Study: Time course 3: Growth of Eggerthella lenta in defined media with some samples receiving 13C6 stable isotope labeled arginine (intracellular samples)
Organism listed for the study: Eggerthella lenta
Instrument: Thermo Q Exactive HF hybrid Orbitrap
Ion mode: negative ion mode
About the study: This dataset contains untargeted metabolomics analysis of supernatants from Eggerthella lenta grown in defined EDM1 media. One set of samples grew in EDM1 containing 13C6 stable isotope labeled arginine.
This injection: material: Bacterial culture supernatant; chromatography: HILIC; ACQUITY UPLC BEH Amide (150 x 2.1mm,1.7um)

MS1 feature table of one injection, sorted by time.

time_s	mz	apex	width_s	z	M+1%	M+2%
562	254.9133	1.8e4	5	-	-	-
562	273.9972	1.7e4	5	-	-	-
562	132.8678	1.6e4	4	-	-	-
562	137.0244	1.6e4	5	-	-	-
562	243.8636	1.5e4	6	-	-	-
562	564.7785	1.4e4	5	-	-	-
563	232.9313	1.7e5	5	1	17	-
563	159.9652	1.4e5	5	-	-	-
563	341.0484	1.4e5	4	1	11	11
563	233.9300	4.6e4	4	-	-	-
563	216.8538	4.6e4	5	-	-	-
563	274.0212	3.9e4	3	-	-	-
563	294.0291	3.7e4	3	-	-	-
563	390.8706	2.5e4	10	-	-	-
563	255.9875	2.3e4	3	-	-	-
563	703.9266	2.0e4	3	-	-	-
563	330.8795	1.9e4	5	-	-	-
563	371.9979	1.6e4	3	-	-	-
563	238.8977	1.5e4	5	-	-	-
564	467.0354	1.8e5	2	-	-	-
564	229.9372	7.9e4	6	-	-	-
564	90.9881	5.3e4	6	-	-	-
564	222.0441	1.6e4	3	-	-	-
564	88.9881	1.5e4	3	-	-	-
564	186.9340	1.4e4	4	-	-	-
565	253.9876	9.0e4	4	-	-	-
565	163.0249	4.1e4	22	-	-	-
565	116.9055	1.7e4	5	-	-	-
565	93.0458	9.8e4	5	-	-	-
565	154.6020	2.2e4	6	-	-	-
565	329.1581	1.6e4	5	-	-	-
565	159.0663	1.5e4	7	-	-	-
566	155.0596	1.5e5	5	-	-	-
566	328.1739	1.2e5	3	-	-	-
566	173.7473	8.3e4	4	-	-	-
566	172.4649	8.1e4	4	-	-	-
566	695.4410	8.0e4	4	-	-	-
566	110.0724	7.3e4	4	-	-	-
566	137.0356	5.7e4	4	-	-	-
566	90.9871	4.3e4	4	-	-	-
